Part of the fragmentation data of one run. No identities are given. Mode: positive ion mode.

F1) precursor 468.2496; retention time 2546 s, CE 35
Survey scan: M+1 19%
(204.0256,1.000)
(292.3451,0.552)
(322.2368,0.473)
(451.4149,0.430)
(450.3196,0.189)
(318.2588,0.141)
(146.9920,0.114)
(275.1999,0.109)
(234.1614,0.099)
(248.0591,0.094)
(221.0491,0.072)
(305.3464,0.036)
(274.1470,0.028)
(177.1442,0.027)

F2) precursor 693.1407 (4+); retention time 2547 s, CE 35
(772.0031,1.000)
(880.1319,0.553)
(660.2297,0.335)
(1979.2731,0.254)
(842.5892,0.238)
(653.3695,0.159)
(457.2730,0.155)
(1100.8828,0.144)
(734.1212,0.144)
(1975.9500,0.100)
(1941.4686,0.056)
(1974.5447,0.055)
(1984.5814,0.051)
(1981.8783,0.049)

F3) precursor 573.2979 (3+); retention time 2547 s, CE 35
(802.0106,1.000)
(792.8887,0.675)
(775.0860,0.574)
(563.3715,0.494)
(564.1780,0.422)
(470.3135,0.372)
(385.3632,0.353)
(413.9067,0.310)
(769.5878,0.302)
(561.2857,0.247)
(826.6279,0.222)
(793.5801,0.216)
(651.4481,0.211)
(555.3119,0.194)

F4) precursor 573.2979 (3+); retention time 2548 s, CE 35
(793.1362,1.000)
(802.1169,0.756)
(385.4377,0.407)
(775.0682,0.344)
(413.9443,0.343)
(769.5446,0.285)
(561.3546,0.284)
(470.4150,0.274)
(564.0165,0.260)
(642.5026,0.256)
(651.5720,0.241)
(475.3499,0.181)
(779.2188,0.166)
(826.5600,0.157)

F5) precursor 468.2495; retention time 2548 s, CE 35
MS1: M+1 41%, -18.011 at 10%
(204.1004,1.000)
(292.2984,0.520)
(451.3818,0.506)
(322.2074,0.472)
(450.3326,0.242)
(147.0271,0.110)
(275.2992,0.108)
(318.3160,0.106)
(248.2404,0.098)
(304.1727,0.072)
(234.2196,0.044)
(176.8276,0.043)
(221.1462,0.032)
(305.2776,0.031)

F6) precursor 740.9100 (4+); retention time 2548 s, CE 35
(1957.4011,1.000)
(1929.5204,0.176)
(1904.5792,0.104)
(1999.4192,0.100)
(1798.5726,0.082)
(1959.8806,0.077)
(679.0593,0.076)
(1991.8702,0.064)
(1973.9031,0.049)
(1919.3434,0.043)
(1990.4963,0.042)
(1998.5945,0.042)
(1856.8298,0.041)
(1962.9572,0.037)

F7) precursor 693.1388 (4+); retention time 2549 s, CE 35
(771.9427,1.000)
(880.0226,0.451)
(660.3523,0.373)
(842.3203,0.317)
(734.1697,0.170)
(457.4417,0.124)
(1100.8806,0.117)
(1157.2769,0.083)
(1991.6194,0.073)
(680.8168,0.065)
(659.7198,0.064)
(1917.4916,0.061)
(1995.6796,0.051)
(1801.0939,0.048)

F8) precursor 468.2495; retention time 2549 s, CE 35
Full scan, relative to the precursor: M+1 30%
(204.1824,1.000)
(322.3050,0.493)
(292.2899,0.471)
(451.4062,0.460)
(450.3824,0.226)
(275.1702,0.152)
(248.0696,0.104)
(147.0588,0.103)
(318.1663,0.080)
(234.0932,0.028)
(265.0929,0.026)
(348.3953,0.021)
(177.1351,0.020)
(221.1330,0.020)

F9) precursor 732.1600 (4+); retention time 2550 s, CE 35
(937.5172,1.000)
(899.3994,0.660)
(791.2765,0.558)
(861.5958,0.155)
(1968.9327,0.122)
(1992.4508,0.109)
(703.5773,0.084)
(753.7304,0.071)
(1973.5836,0.071)
(702.7640,0.056)
(819.1544,0.048)
(713.9686,0.041)
(674.6495,0.040)
(1971.2592,0.034)

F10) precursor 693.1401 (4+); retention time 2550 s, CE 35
(771.9889,1.000)
(880.2125,0.542)
(842.3516,0.462)
(660.3282,0.446)
(734.2579,0.274)
(457.2406,0.172)
(1100.9756,0.154)
(1157.4468,0.126)
(653.4080,0.098)
(1917.6028,0.078)
(1979.2147,0.075)
(1981.8870,0.069)
(661.1710,0.063)
(772.6976,0.061)

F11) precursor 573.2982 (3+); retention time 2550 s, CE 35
(802.0462,1.000)
(792.9212,0.672)
(385.3663,0.591)
(564.0407,0.519)
(470.4941,0.506)
(651.6065,0.484)
(561.2508,0.417)
(413.8930,0.377)
(775.6257,0.335)
(802.7303,0.318)
(555.3399,0.312)
(793.6455,0.296)
(774.8846,0.253)
(466.2689,0.249)

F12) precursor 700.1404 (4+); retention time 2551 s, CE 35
(781.2554,1.000)
(889.3403,0.575)
(851.6973,0.345)
(667.3116,0.195)
(743.6860,0.117)
(457.3571,0.088)
(660.1913,0.043)
(1876.5935,0.028)
(791.3192,0.026)
(668.3409,0.026)
(783.6926,0.024)
(1939.3347,0.019)
(690.7617,0.018)
(660.9581,0.017)

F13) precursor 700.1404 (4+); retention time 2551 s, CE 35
(781.3945,1.000)
(889.4839,0.448)
(851.7337,0.319)
(667.4182,0.212)
(743.7130,0.093)
(457.2805,0.080)
(1990.6715,0.053)
(1987.4558,0.051)
(660.3496,0.039)
(852.5107,0.035)
(1938.5358,0.032)
(791.5250,0.025)
(638.9265,0.016)
(668.7125,0.015)

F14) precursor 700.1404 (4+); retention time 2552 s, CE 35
(781.1480,1.000)
(889.2364,0.690)
(851.5445,0.361)
(667.2267,0.333)
(1984.2443,0.196)
(725.3018,0.190)
(1946.4142,0.145)
(743.4701,0.125)
(812.9200,0.122)
(678.6846,0.103)
(660.1701,0.101)
(1888.1964,0.069)
(682.0767,0.064)
(457.3325,0.062)

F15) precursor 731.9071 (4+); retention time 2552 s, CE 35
(937.2200,1.000)
(899.2175,0.580)
(791.2383,0.525)
(1040.7139,0.490)
(720.1379,0.404)
(713.3702,0.309)
(812.9343,0.275)
(1991.9669,0.271)
(856.8928,0.257)
(722.0412,0.253)
(788.6841,0.235)
(861.5145,0.225)
(723.3173,0.224)
(1039.6246,0.219)

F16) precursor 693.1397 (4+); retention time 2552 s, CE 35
(1994.0490,1.000)
(771.9807,0.651)
(1971.6345,0.588)
(1990.6389,0.479)
(1973.4968,0.345)
(1998.6769,0.343)
(879.9356,0.305)
(660.1265,0.235)
(678.6399,0.199)
(1986.0779,0.191)
(1943.5394,0.183)
(813.2552,0.157)
(734.2302,0.140)
(1992.3839,0.133)

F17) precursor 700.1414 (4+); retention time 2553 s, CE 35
(781.2983,1.000)
(889.3733,0.535)
(851.6642,0.331)
(667.3666,0.253)
(743.6354,0.080)
(457.3271,0.077)
(660.3339,0.034)
(791.5347,0.021)
(725.4518,0.020)
(1114.9326,0.018)
(639.1620,0.017)
(1944.0470,0.016)
(890.2960,0.014)
(1949.3573,0.013)

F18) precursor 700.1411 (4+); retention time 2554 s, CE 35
(781.4056,1.000)
(889.5137,0.463)
(851.8063,0.291)
(667.4298,0.259)
(743.7101,0.102)
(457.2353,0.088)
(1929.5486,0.044)
(660.4326,0.031)
(791.5569,0.023)
(440.3374,0.021)
(638.9927,0.017)
(814.0355,0.016)
(1171.6035,0.014)
(458.1591,0.012)

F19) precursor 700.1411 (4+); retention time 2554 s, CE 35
(781.2299,1.000)
(889.2437,0.560)
(851.5538,0.374)
(667.0942,0.164)
(457.2955,0.107)
(1909.4421,0.097)
(743.5550,0.060)
(660.1508,0.046)
(667.8143,0.044)
(809.4451,0.043)
(1996.8475,0.039)
(783.6851,0.032)
(682.8086,0.028)
(812.9141,0.026)

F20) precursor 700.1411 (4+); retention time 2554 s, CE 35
(781.4502,1.000)
(889.5664,0.559)
(851.8424,0.329)
(667.5358,0.221)
(743.7084,0.083)
(457.2894,0.077)
(791.6481,0.047)
(660.4840,0.022)
(639.1856,0.020)
(1991.8651,0.018)
(666.9097,0.018)
(570.4869,0.017)
(1983.2435,0.016)
(1171.5669,0.015)

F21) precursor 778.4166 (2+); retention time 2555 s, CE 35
(721.2093,1.000)
(826.5402,0.400)
(1135.7645,0.363)
(730.4564,0.244)
(1136.8180,0.215)
(769.4531,0.143)
(827.5148,0.143)
(983.4714,0.141)
(573.4230,0.134)
(939.7219,0.115)
(712.2019,0.099)
(421.2531,0.096)
(1139.6066,0.096)
(1264.8151,0.094)

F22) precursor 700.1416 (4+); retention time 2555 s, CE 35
(781.2829,1.000)
(889.3845,0.526)
(851.7137,0.311)
(667.3205,0.237)
(457.3599,0.087)
(743.6896,0.086)
(1970.6990,0.044)
(660.2670,0.038)
(1851.7521,0.021)
(791.4368,0.020)
(1980.5956,0.019)
(660.8871,0.018)
(787.6893,0.016)
(879.9461,0.016)

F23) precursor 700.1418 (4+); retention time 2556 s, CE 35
(781.3654,1.000)
(889.4527,0.612)
(851.7780,0.356)
(667.3713,0.286)
(743.6602,0.102)
(457.3107,0.091)
(1987.9617,0.065)
(660.5618,0.036)
(791.5752,0.031)
(1978.8357,0.030)
(668.7097,0.018)
(1993.4010,0.017)
(440.3907,0.015)
(1971.8771,0.014)

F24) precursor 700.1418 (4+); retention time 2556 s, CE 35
(781.1904,1.000)
(889.2805,0.485)
(667.2734,0.258)
(851.5543,0.222)
(743.5349,0.111)
(457.3216,0.066)
(1991.6122,0.045)
(1948.2313,0.037)
(725.1777,0.036)
(737.4854,0.036)
(1836.5802,0.034)
(668.2070,0.018)
(655.9979,0.017)
(1977.1161,0.016)

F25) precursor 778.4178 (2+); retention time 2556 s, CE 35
(721.0250,1.000)
(826.5178,0.573)
(1135.7549,0.563)
(730.3729,0.284)
(769.4916,0.236)
(573.4658,0.208)
(939.5981,0.191)
(983.5069,0.171)
(712.1920,0.150)
(1264.7225,0.144)
(1136.8527,0.132)
(1139.6718,0.111)
(421.1813,0.110)
(761.1274,0.091)

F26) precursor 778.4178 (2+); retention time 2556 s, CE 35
(721.1978,1.000)
(826.5302,0.377)
(1135.7579,0.317)
(730.4391,0.219)
(769.5668,0.172)
(939.5601,0.154)
(1136.7617,0.146)
(827.6780,0.136)
(573.5220,0.113)
(712.3434,0.112)
(633.0903,0.107)
(1139.7120,0.099)
(983.4857,0.090)
(617.3864,0.089)

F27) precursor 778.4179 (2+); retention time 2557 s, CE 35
(721.0801,1.000)
(826.5424,0.509)
(1135.7737,0.427)
(730.3735,0.275)
(769.5508,0.227)
(939.6201,0.148)
(573.4447,0.146)
(1264.7512,0.132)
(1136.7645,0.114)
(983.5056,0.106)
(1139.6346,0.102)
(568.3681,0.098)
(827.4675,0.086)
(712.4882,0.082)

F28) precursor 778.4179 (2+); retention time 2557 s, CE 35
(721.1348,1.000)
(826.5273,0.514)
(1135.7047,0.359)
(730.4158,0.288)
(1136.7275,0.260)
(939.6566,0.187)
(769.5792,0.175)
(827.5211,0.150)
(573.4144,0.128)
(712.2089,0.127)
(421.2148,0.113)
(983.4917,0.103)
(1139.6913,0.094)
(707.0837,0.090)

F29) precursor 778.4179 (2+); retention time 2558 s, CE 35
(720.9846,1.000)
(721.6758,0.951)
(826.5285,0.524)
(1135.7042,0.435)
(1136.7484,0.310)
(769.5919,0.301)
(730.3950,0.298)
(827.5406,0.253)
(573.4446,0.198)
(712.6890,0.197)
(939.6348,0.171)
(421.1599,0.154)
(1264.7476,0.150)
(1139.6238,0.140)

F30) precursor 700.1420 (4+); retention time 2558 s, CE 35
(781.4408,1.000)
(889.5504,0.560)
(851.8329,0.345)
(667.4921,0.217)
(743.7350,0.090)
(457.3300,0.074)
(660.4753,0.043)
(791.5977,0.026)
(440.3117,0.015)
(782.5057,0.015)
(890.7061,0.014)
(787.9672,0.013)
(458.3771,0.012)
(669.0748,0.011)

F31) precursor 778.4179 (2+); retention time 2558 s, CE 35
(721.6835,1.000)
(827.5425,0.266)
(1136.7701,0.251)
(1137.7317,0.204)
(826.5369,0.190)
(731.4070,0.161)
(828.5410,0.124)
(722.6490,0.119)
(712.8077,0.115)
(770.4873,0.106)
(730.4752,0.094)
(573.4413,0.090)
(1135.7085,0.080)
(940.6754,0.079)

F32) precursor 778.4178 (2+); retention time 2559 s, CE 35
(721.0867,1.000)
(1135.7441,0.561)
(826.5206,0.500)
(730.3461,0.262)
(769.5217,0.221)
(939.5927,0.183)
(573.3997,0.171)
(1136.7037,0.123)
(1264.7665,0.122)
(1139.6531,0.114)
(983.5344,0.109)
(421.1615,0.088)
(827.6465,0.087)
(706.9891,0.085)

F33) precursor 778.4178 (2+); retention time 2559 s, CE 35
(721.1962,1.000)
(826.5593,0.372)
(1135.7524,0.301)
(730.4184,0.243)
(1136.8145,0.205)
(827.6108,0.163)
(769.5878,0.155)
(573.4017,0.147)
(722.1100,0.139)
(939.6249,0.137)
(712.6253,0.123)
(983.5700,0.103)
(731.4240,0.095)
(1139.6654,0.095)

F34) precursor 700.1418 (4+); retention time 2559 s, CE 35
(781.4472,1.000)
(889.5513,0.539)
(851.8817,0.303)
(667.4134,0.218)
(743.8271,0.092)
(457.2939,0.080)
(660.4496,0.049)
(788.0029,0.030)
(791.5008,0.030)
(668.6334,0.019)
(639.1752,0.014)
(440.2079,0.013)
(790.2542,0.013)
(1947.7950,0.013)

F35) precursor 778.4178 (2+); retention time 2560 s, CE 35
(721.4111,1.000)
(722.1265,0.668)
(1136.7584,0.518)
(827.5550,0.396)
(826.5204,0.301)
(1137.7119,0.275)
(731.3580,0.236)
(1135.8092,0.205)
(712.7837,0.201)
(730.4029,0.190)
(769.7078,0.180)
(770.6013,0.172)
(940.6464,0.148)
(828.6115,0.147)

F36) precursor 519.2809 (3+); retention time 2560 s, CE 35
(721.0051,1.000)
(413.7910,0.140)
(385.2532,0.137)
(617.2495,0.105)
(730.3316,0.098)
(787.4280,0.089)
(470.3980,0.088)
(570.4161,0.087)
(769.5700,0.077)
(826.6008,0.049)
(394.2045,0.037)
(712.4036,0.035)
(417.1788,0.035)
(711.3725,0.021)

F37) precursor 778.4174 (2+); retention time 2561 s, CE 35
(721.1398,1.000)
(826.5652,0.399)
(1135.7235,0.324)
(730.3624,0.271)
(1136.7749,0.208)
(827.4874,0.180)
(769.5422,0.174)
(722.0400,0.170)
(573.4615,0.165)
(939.6445,0.158)
(983.5547,0.110)
(421.2620,0.106)
(940.6568,0.079)
(633.0087,0.078)

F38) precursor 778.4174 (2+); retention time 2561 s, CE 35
(721.3995,1.000)
(722.1300,0.626)
(1136.8264,0.448)
(827.5446,0.409)
(826.5196,0.266)
(730.4185,0.206)
(731.4273,0.205)
(769.6791,0.183)
(1137.8148,0.181)
(1135.9222,0.172)
(940.6689,0.157)
(770.5584,0.148)
(1140.6526,0.141)
(573.5071,0.139)

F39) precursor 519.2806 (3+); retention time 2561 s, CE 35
(721.0493,1.000)
(385.2318,0.166)
(413.7841,0.107)
(769.4224,0.097)
(787.4304,0.095)
(730.3235,0.083)
(570.4680,0.068)
(617.3002,0.050)
(711.6691,0.038)
(470.2464,0.035)
(826.6013,0.034)
(417.3222,0.030)
(394.2258,0.026)
(632.9446,0.020)

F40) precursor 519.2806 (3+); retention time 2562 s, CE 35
(721.1183,1.000)
(385.4280,0.194)
(413.8975,0.165)
(570.4902,0.122)
(787.4341,0.099)
(730.3963,0.096)
(470.4758,0.085)
(617.3054,0.082)
(769.4890,0.079)
(394.3473,0.075)
(711.6723,0.034)
(712.6025,0.033)
(826.5103,0.030)
(722.3106,0.028)

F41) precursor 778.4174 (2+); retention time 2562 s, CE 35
(722.1313,1.000)
(827.5463,0.249)
(1137.7871,0.195)
(828.5613,0.188)
(1136.8682,0.152)
(1138.7344,0.151)
(723.0688,0.104)
(731.4382,0.101)
(770.6720,0.097)
(713.6706,0.092)
(826.5798,0.086)
(829.6357,0.086)
(941.6562,0.084)
(940.6708,0.080)

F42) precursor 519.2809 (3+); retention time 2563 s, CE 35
(721.0410,1.000)
(385.3188,0.172)
(413.8552,0.171)
(570.3771,0.111)
(730.4745,0.104)
(787.4982,0.079)
(617.3639,0.068)
(769.5821,0.061)
(470.3066,0.051)
(417.2272,0.047)
(394.1909,0.042)
(826.5945,0.039)
(712.2654,0.038)
(633.0078,0.023)

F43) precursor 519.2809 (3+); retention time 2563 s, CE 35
(721.1372,1.000)
(385.2890,0.150)
(413.9188,0.134)
(570.5739,0.114)
(787.4101,0.088)
(617.2862,0.074)
(730.3615,0.066)
(470.3531,0.063)
(769.5410,0.060)
(394.2413,0.054)
(385.9195,0.042)
(770.5203,0.036)
(712.3552,0.036)
(826.4976,0.033)

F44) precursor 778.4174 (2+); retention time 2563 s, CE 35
(722.1865,1.000)
(1137.7744,0.198)
(827.5880,0.197)
(828.5851,0.182)
(1138.7031,0.156)
(1136.8744,0.136)
(731.4196,0.116)
(723.1237,0.100)
(770.5948,0.096)
(713.3157,0.094)
(826.4401,0.089)
(732.4185,0.087)
(1141.7051,0.087)
(574.3804,0.071)

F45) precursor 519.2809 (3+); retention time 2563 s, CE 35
(721.5737,1.000)
(720.9446,0.702)
(385.4863,0.327)
(413.8976,0.235)
(730.4212,0.123)
(787.3974,0.114)
(769.5224,0.109)
(617.2501,0.091)
(570.4066,0.083)
(571.0621,0.081)
(470.2999,0.073)
(712.6664,0.072)
(394.1842,0.061)
(470.9738,0.048)

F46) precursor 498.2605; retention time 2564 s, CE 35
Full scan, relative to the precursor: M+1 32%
(322.3290,1.000)
(234.1867,0.769)
(481.4327,0.312)
(480.3362,0.153)
(304.1948,0.118)
(305.3292,0.115)
(177.0792,0.100)
(248.1637,0.066)
(348.3353,0.043)
(347.2759,0.042)
(233.0693,0.033)
(251.2402,0.032)
(172.1933,0.025)
(427.2269,0.021)

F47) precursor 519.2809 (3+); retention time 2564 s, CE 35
(721.1201,1.000)
(385.4116,0.162)
(413.8996,0.149)
(570.5554,0.107)
(730.3661,0.084)
(769.5098,0.078)
(470.3345,0.076)
(787.3941,0.074)
(617.2805,0.060)
(394.2156,0.054)
(826.5093,0.044)
(712.4792,0.041)
(721.9784,0.027)
(417.2032,0.026)

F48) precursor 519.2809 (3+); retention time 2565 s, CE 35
(721.1876,1.000)
(385.4406,0.184)
(413.9147,0.179)
(722.0182,0.154)
(470.4159,0.088)
(394.3304,0.084)
(570.3126,0.083)
(730.4344,0.081)
(617.2144,0.075)
(769.5069,0.073)
(787.4057,0.064)
(712.4984,0.057)
(417.2502,0.041)
(731.5106,0.034)

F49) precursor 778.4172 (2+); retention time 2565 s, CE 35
(721.8856,1.000)
(722.6285,0.750)
(1137.7507,0.365)
(827.5651,0.344)
(828.5840,0.260)
(731.4348,0.228)
(1136.8120,0.198)
(1138.6902,0.181)
(770.6365,0.172)
(826.5591,0.160)
(713.1488,0.156)
(762.2687,0.138)
(732.4061,0.136)
(941.6199,0.126)

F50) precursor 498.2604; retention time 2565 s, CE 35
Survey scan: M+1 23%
(322.3094,1.000)
(234.1030,0.780)
(481.4431,0.232)
(480.3767,0.194)
(176.9980,0.157)
(305.1748,0.149)
(248.1548,0.108)
(348.2198,0.098)
(304.1868,0.086)
(347.2793,0.037)
(251.1877,0.034)
(145.0365,0.032)
(172.1289,0.019)
(412.9910,0.017)

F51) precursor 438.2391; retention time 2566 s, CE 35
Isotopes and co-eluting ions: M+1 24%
(204.1404,1.000)
(292.2372,0.623)
(421.2504,0.429)
(420.3031,0.202)
(146.9605,0.133)
(218.2147,0.087)
(274.3210,0.077)
(275.2317,0.069)
(318.0800,0.063)
(317.2482,0.035)
(221.0757,0.033)
(172.0176,0.028)
(293.2500,0.021)
(422.3102,0.014)

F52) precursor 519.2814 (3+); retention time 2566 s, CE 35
(721.1583,1.000)
(385.4240,0.200)
(413.9067,0.154)
(570.4990,0.098)
(394.3555,0.086)
(730.4001,0.084)
(617.2908,0.083)
(769.5351,0.080)
(470.5258,0.079)
(787.3702,0.078)
(722.0667,0.073)
(826.5622,0.033)
(417.1711,0.030)
(712.3842,0.030)

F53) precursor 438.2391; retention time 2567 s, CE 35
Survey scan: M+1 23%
(204.0560,1.000)
(292.2298,0.620)
(421.3635,0.334)
(420.3451,0.215)
(218.2038,0.102)
(274.2206,0.096)
(275.1953,0.090)
(147.0133,0.087)
(318.2752,0.047)
(221.1425,0.031)
(317.3173,0.019)
(172.1449,0.010)

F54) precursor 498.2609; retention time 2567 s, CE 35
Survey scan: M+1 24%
(234.1358,1.000)
(322.3133,0.993)
(481.3157,0.339)
(480.3134,0.244)
(348.2435,0.140)
(177.0689,0.115)
(305.2191,0.105)
(248.1449,0.092)
(251.1282,0.066)
(347.2400,0.051)
(304.2409,0.050)
(172.0966,0.044)
(483.7094,0.039)
(488.6906,0.033)

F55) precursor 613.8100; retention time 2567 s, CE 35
(595.8998,1.000)
(489.3371,0.878)
(597.5748,0.493)
(603.6904,0.449)
(584.2481,0.407)
(600.7897,0.385)
(548.3809,0.381)
(579.1170,0.374)
(587.1113,0.368)
(536.3873,0.338)
(577.4783,0.338)
(589.1938,0.306)
(599.4794,0.261)
(591.3027,0.253)

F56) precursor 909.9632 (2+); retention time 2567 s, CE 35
(882.9937,1.000)
(868.1671,0.449)
(891.1744,0.439)
(1136.2456,0.363)
(892.1417,0.307)
(884.8237,0.292)
(893.4183,0.229)
(883.9325,0.217)
(991.8904,0.161)
(1220.7395,0.147)
(889.8820,0.136)
(870.4073,0.136)
(1036.9875,0.131)
(707.4427,0.129)

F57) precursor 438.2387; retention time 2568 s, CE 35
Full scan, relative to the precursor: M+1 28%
(204.0323,1.000)
(292.2834,0.661)
(421.2661,0.394)
(420.3445,0.196)
(146.9486,0.121)
(274.2744,0.089)
(275.2695,0.080)
(218.1954,0.068)
(318.2222,0.066)
(221.1137,0.032)
(317.2081,0.021)

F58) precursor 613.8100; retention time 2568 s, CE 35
(600.3176,1.000)
(604.7031,0.990)
(596.2501,0.869)
(595.3355,0.671)
(594.2925,0.542)
(587.3857,0.494)
(532.8008,0.477)
(602.3401,0.437)
(489.1491,0.435)
(583.3981,0.413)
(592.6991,0.324)
(576.6208,0.323)
(589.1385,0.312)
(523.9605,0.278)

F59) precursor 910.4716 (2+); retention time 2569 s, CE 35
(883.0037,1.000)
(891.7218,0.671)
(868.0084,0.455)
(1124.4473,0.450)
(835.1514,0.446)
(889.5771,0.362)
(1459.9349,0.339)
(520.8118,0.311)
(990.4558,0.304)
(1140.4111,0.284)
(619.1866,0.277)
(1027.5344,0.275)
(702.1946,0.274)
(896.0782,0.263)

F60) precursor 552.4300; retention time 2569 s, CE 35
(426.1448,1.000)
(543.1164,0.558)
(520.8492,0.204)
(327.0273,0.187)
(511.3455,0.120)
(534.1868,0.118)
(468.2724,0.110)
(535.5992,0.093)
(496.3414,0.089)
(529.1133,0.087)
(519.9469,0.083)
(495.2524,0.082)
(321.7237,0.081)
(381.1777,0.081)

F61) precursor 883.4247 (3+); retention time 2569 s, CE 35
(1940.3014,1.000)
(1947.2185,0.784)
(1932.9374,0.663)
(1864.3387,0.613)
(1962.0406,0.608)
(1980.8998,0.562)
(1987.4562,0.447)
(1942.6974,0.426)
(1989.7311,0.337)
(1955.5427,0.286)
(829.7936,0.248)
(872.8554,0.200)
(1867.6042,0.200)
(1775.9519,0.170)

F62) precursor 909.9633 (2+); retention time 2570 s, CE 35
(883.0656,1.000)
(868.1656,0.368)
(897.0651,0.216)
(891.8798,0.174)
(828.9727,0.117)
(874.2386,0.103)
(1232.8481,0.089)
(973.2863,0.085)
(928.9199,0.080)
(1164.7804,0.074)
(1122.8425,0.070)
(1108.8115,0.069)
(887.2750,0.068)
(872.6631,0.066)

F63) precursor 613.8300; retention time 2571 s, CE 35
(583.4657,1.000)
(586.8986,0.634)
(598.5927,0.622)
(604.3213,0.592)
(595.2996,0.567)
(572.8041,0.502)
(596.6669,0.469)
(605.5480,0.420)
(541.1977,0.334)
(528.5781,0.318)
(603.0572,0.302)
(563.4429,0.299)
(541.8627,0.276)
(599.5317,0.257)

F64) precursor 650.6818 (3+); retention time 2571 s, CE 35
(852.7534,1.000)
(817.2175,0.699)
(568.9851,0.271)
(853.5623,0.083)
(781.4373,0.074)
(246.9593,0.044)
(641.2960,0.042)
(318.1154,0.041)
(545.2953,0.036)
(638.6053,0.032)
(754.9272,0.025)
(818.1448,0.025)
(1950.0177,0.024)
(219.1695,0.017)

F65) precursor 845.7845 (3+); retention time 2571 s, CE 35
(1995.8542,1.000)
(1968.0759,0.512)
(1964.6886,0.131)
(1960.8152,0.105)
(815.1203,0.105)
(1940.1949,0.091)
(1986.8422,0.080)
(1887.6183,0.069)
(1853.1980,0.068)
(1926.3424,0.061)
(953.6248,0.059)
(1974.2892,0.057)
(1161.1549,0.048)
(1075.4019,0.045)

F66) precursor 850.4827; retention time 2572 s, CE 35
(806.4346,1.000)
(814.8579,0.650)
(768.2080,0.427)
(820.6942,0.418)
(833.7509,0.396)
(819.6263,0.350)
(739.6639,0.336)
(691.3541,0.333)
(362.9818,0.329)
(683.6898,0.275)
(815.7958,0.258)
(690.1160,0.209)
(539.9875,0.195)
(482.1656,0.188)

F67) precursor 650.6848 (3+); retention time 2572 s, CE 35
(852.7673,1.000)
(817.1953,0.568)
(568.8857,0.194)
(247.0836,0.039)
(318.1639,0.034)
(781.5160,0.029)
(545.1749,0.027)
(219.1100,0.023)
(818.1148,0.019)
(743.4761,0.016)
(902.0694,0.016)
(695.2360,0.015)
(768.8488,0.015)
(1952.3026,0.014)

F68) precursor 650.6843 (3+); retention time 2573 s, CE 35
(852.7499,1.000)
(816.9688,0.384)
(817.5782,0.185)
(568.9071,0.156)
(781.4022,0.045)
(1747.2312,0.041)
(247.1248,0.040)
(545.1498,0.037)
(318.1845,0.032)
(219.1013,0.031)
(728.4870,0.017)
(635.5607,0.015)
(695.4496,0.014)
(756.7626,0.013)

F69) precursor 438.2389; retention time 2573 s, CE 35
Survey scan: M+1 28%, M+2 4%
(204.0445,1.000)
(292.2493,0.632)
(421.2939,0.396)
(420.3368,0.147)
(205.0822,0.136)
(275.2102,0.117)
(422.3232,0.112)
(146.9619,0.103)
(274.2501,0.085)
(218.1095,0.080)
(318.2127,0.045)
(221.1666,0.027)
(276.2929,0.020)
(317.3557,0.016)

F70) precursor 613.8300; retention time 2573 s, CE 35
(586.7696,1.000)
(602.0353,0.495)
(582.8768,0.487)
(555.7343,0.376)
(551.7960,0.363)
(541.5289,0.354)
(587.5227,0.338)
(599.4586,0.316)
(243.2152,0.277)
(581.5925,0.276)
(566.5087,0.267)
(537.6312,0.260)
(583.7072,0.252)
(542.2692,0.247)

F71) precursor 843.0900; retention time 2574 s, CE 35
(805.9865,1.000)
(476.3998,0.680)
(759.2243,0.675)
(559.6192,0.567)
(820.3645,0.500)
(353.3262,0.444)
(741.7342,0.414)
(504.2795,0.382)
(600.5560,0.375)
(834.6027,0.327)
(793.0620,0.326)
(765.1896,0.276)
(695.5037,0.267)
(783.4128,0.241)

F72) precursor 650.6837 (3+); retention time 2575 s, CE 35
(852.8140,1.000)
(817.2634,0.622)
(568.8868,0.204)
(247.0643,0.053)
(818.1094,0.039)
(318.0766,0.038)
(545.1711,0.028)
(219.1514,0.024)
(768.6857,0.018)
(781.9601,0.013)
(569.6284,0.012)
(902.1259,0.012)
(694.9954,0.010)

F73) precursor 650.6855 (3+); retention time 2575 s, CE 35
(852.7171,1.000)
(817.1772,0.733)
(568.8058,0.213)
(247.1246,0.037)
(318.1756,0.033)
(781.3439,0.030)
(219.0573,0.029)
(545.2347,0.025)
(636.8626,0.025)
(1946.1813,0.018)
(902.1871,0.017)
(853.8755,0.016)
(622.1412,0.015)
(755.8657,0.015)

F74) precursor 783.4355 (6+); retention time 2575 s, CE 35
(1997.7610,1.000)
(1997.0457,0.514)
(1964.0001,0.409)
(1958.6047,0.363)
(1971.2819,0.280)
(984.2772,0.266)
(582.8899,0.253)
(1930.7660,0.220)
(740.1407,0.216)
(1824.2957,0.198)
(941.1295,0.197)
(1897.4993,0.191)
(851.7954,0.187)
(1950.4065,0.177)

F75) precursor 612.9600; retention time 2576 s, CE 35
(587.0540,1.000)
(601.7167,0.770)
(600.4476,0.356)
(602.8569,0.343)
(594.5928,0.323)
(548.6310,0.307)
(571.6270,0.271)
(596.1937,0.235)
(603.6653,0.224)
(566.2666,0.218)
(586.1169,0.216)
(592.3604,0.211)
(550.3423,0.198)
(577.5867,0.194)

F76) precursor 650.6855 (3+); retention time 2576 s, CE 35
(852.7964,1.000)
(817.2079,0.694)
(568.9051,0.216)
(853.7199,0.170)
(818.1448,0.138)
(247.0738,0.068)
(1931.4680,0.065)
(318.0492,0.050)
(545.3453,0.034)
(219.1307,0.029)
(695.0388,0.014)
(637.4934,0.013)
(1933.8732,0.013)
(788.2821,0.012)

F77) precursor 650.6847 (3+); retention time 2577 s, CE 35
(852.6780,1.000)
(817.1920,0.643)
(568.8372,0.205)
(545.1786,0.074)
(247.0809,0.048)
(1845.8356,0.047)
(902.5266,0.034)
(219.1513,0.031)
(318.1430,0.030)
(636.1130,0.027)
(1853.5741,0.027)
(621.4073,0.021)
(853.6106,0.018)
(769.0723,0.016)

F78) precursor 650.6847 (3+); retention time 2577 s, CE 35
(852.8067,1.000)
(817.2651,0.635)
(568.9860,0.227)
(853.6546,0.131)
(818.1081,0.118)
(247.0618,0.052)
(318.1289,0.042)
(219.1591,0.022)
(768.7520,0.017)
(545.1118,0.013)
(545.8143,0.011)

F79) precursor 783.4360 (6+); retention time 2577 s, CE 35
(1980.1770,1.000)
(1958.3412,0.441)
(1935.8380,0.376)
(582.9009,0.362)
(647.3170,0.348)
(836.4557,0.316)
(916.2949,0.304)
(946.3859,0.301)
(1808.9967,0.300)
(1994.8417,0.268)
(902.0740,0.207)
(1060.2644,0.195)
(1016.6219,0.187)
(550.7419,0.179)

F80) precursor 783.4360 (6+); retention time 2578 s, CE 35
(1961.5984,1.000)
(1972.1062,0.300)
(1977.4489,0.161)
(1967.2244,0.143)
(1998.2518,0.118)
(1991.5228,0.112)
(1996.4846,0.080)
(853.2143,0.074)
(1992.5862,0.072)
(765.8354,0.065)
(1960.2312,0.063)
(940.2037,0.061)
(1939.1085,0.059)
(817.9794,0.056)

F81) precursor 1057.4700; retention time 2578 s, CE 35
(1033.4868,1.000)
(917.2236,0.971)
(975.6827,0.740)
(695.5754,0.640)
(1035.7224,0.627)
(463.3834,0.549)
(651.4641,0.476)
(815.7174,0.465)
(919.7423,0.457)
(1019.7301,0.433)
(780.5896,0.363)
(492.3503,0.362)
(749.0487,0.245)
(418.7557,0.219)

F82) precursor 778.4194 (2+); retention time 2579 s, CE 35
(721.1488,1.000)
(1135.7026,0.400)
(826.5596,0.353)
(730.4052,0.203)
(1136.7726,0.167)
(939.6041,0.143)
(712.2694,0.131)
(573.4237,0.130)
(769.5806,0.122)
(827.6034,0.107)
(983.5154,0.098)
(421.2236,0.098)
(1139.6870,0.098)
(1264.7793,0.073)

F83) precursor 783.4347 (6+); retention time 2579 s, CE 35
(1938.2164,1.000)
(1928.8651,0.576)
(1956.4128,0.252)
(1951.3684,0.155)
(851.7121,0.137)
(1986.1058,0.135)
(983.9979,0.131)
(965.0176,0.130)
(836.3193,0.111)
(1966.0868,0.110)
(582.8747,0.104)
(816.9709,0.088)
(946.6371,0.079)
(431.9017,0.075)

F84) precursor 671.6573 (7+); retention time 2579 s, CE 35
(1991.8966,1.000)
(1945.7058,0.728)
(1929.9984,0.702)
(1920.1908,0.623)
(817.2477,0.503)
(650.6331,0.486)
(659.2800,0.368)
(1960.2577,0.357)
(549.9946,0.293)
(1950.2906,0.251)
(776.5169,0.246)
(633.8127,0.241)
(762.0760,0.231)
(653.4442,0.214)

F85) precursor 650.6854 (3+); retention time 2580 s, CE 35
(852.7971,1.000)
(817.2457,0.596)
(568.9488,0.238)
(853.5989,0.174)
(818.0704,0.093)
(246.9856,0.058)
(318.0931,0.041)
(545.3704,0.029)
(219.1978,0.018)
(902.1452,0.016)
(854.7126,0.012)
(768.5877,0.012)
(903.1198,0.012)

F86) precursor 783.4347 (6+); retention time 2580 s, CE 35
(1975.3124,1.000)
(1960.5389,0.968)
(1982.2482,0.520)
(1940.0139,0.458)
(1858.6931,0.418)
(1961.9152,0.357)
(1998.7369,0.288)
(984.1967,0.268)
(851.3323,0.203)
(1931.0123,0.182)
(1921.3273,0.181)
(1986.6969,0.163)
(1987.2981,0.163)
(658.4223,0.148)

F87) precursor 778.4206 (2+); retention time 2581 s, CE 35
(721.0526,1.000)
(1135.7898,0.532)
(826.5770,0.522)
(573.4893,0.254)
(769.3228,0.245)
(757.6097,0.243)
(939.6206,0.238)
(730.5100,0.212)
(1136.7512,0.203)
(827.7167,0.164)
(969.6724,0.134)
(983.4451,0.134)
(1264.8695,0.127)
(729.4493,0.119)

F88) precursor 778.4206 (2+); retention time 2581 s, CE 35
(721.0820,1.000)
(1135.7507,0.437)
(769.7198,0.352)
(826.5925,0.336)
(939.8190,0.204)
(730.2890,0.201)
(913.8084,0.176)
(741.2604,0.170)
(632.8168,0.164)
(573.4344,0.156)
(275.0991,0.132)
(902.4780,0.131)
(1131.6528,0.121)
(712.5939,0.115)

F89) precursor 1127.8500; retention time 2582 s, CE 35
(1107.2639,1.000)
(912.3289,0.650)
(1070.2101,0.397)
(1060.5398,0.341)
(764.7292,0.325)
(770.9700,0.295)
(911.4305,0.258)
(1058.9281,0.249)
(1056.7803,0.232)
(942.9425,0.213)
(767.6979,0.204)
(755.6453,0.153)
(1032.7865,0.129)
(1057.9572,0.121)

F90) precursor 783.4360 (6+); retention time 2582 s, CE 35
(1996.1422,1.000)
(1913.6395,0.508)
(1981.1154,0.260)
(620.6450,0.253)
(1966.5222,0.250)
(1995.0281,0.177)
(1917.0208,0.165)
(946.4990,0.163)
(1918.5222,0.160)
(1899.9078,0.155)
(984.2791,0.147)
(549.8810,0.132)
(1926.1609,0.117)
(749.0845,0.105)

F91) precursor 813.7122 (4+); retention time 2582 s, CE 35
(1937.7620,1.000)
(1964.1790,0.883)
(1888.8215,0.681)
(799.4789,0.285)
(1901.9012,0.252)
(1981.5931,0.214)
(1924.2452,0.169)
(1980.6176,0.165)
(1927.5995,0.143)
(1952.1881,0.112)
(739.5793,0.095)
(1986.4315,0.086)
(1865.3690,0.067)
(1839.9114,0.057)

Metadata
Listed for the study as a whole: food metagenome, blank sample
MS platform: LTQ-FT (Thermo Fisher Scientific)
Run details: organism: food metagenome; food: Bread
Data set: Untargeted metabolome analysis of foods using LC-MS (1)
